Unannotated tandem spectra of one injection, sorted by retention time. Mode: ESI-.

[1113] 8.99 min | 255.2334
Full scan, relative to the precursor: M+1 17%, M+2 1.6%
1. 255.2336 999
2. 237.2223 11

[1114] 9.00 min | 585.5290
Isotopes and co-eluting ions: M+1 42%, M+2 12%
1. 255.2334 999
2. 256.2365 143
3. 257.2411 11

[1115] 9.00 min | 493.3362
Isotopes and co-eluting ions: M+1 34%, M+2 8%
1. 493.3349 999
2. 363.1870 46
3. 255.2312 40
4. 126.9042 33

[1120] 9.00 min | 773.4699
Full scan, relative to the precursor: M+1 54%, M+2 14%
1. 773.4705 999
2. 126.9043 963

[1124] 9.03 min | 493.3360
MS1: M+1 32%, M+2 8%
1. 493.3358 999
2. 221.0723 28
3. 363.1822 20

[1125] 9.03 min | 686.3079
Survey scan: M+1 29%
1. 126.9049 999
2. 312.2952 720

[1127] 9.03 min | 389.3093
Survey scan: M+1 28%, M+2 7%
1. 329.2826 999

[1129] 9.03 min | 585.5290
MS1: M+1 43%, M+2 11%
1. 255.2332 999
2. 256.2366 165
3. 257.2383 11

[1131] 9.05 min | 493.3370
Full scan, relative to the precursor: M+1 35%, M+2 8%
1. 493.3374 999
2. 433.2655 125
3. 363.1812 57

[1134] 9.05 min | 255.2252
1. 255.2332 999
2. 256.2370 146
3. 257.2393 17

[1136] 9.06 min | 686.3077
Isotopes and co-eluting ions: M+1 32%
1. 126.9047 999

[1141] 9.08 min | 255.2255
1. 255.2331 999
2. 256.2365 196
3. 257.2403 19

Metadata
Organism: Asparagopsis taxiformis
MS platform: Bruker timsTOF
Sampling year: 2022
Extract: crude extract
Material: gametophyte thalli
Time: Winter
This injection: fractiontype: Crude; sample source: sample
Project: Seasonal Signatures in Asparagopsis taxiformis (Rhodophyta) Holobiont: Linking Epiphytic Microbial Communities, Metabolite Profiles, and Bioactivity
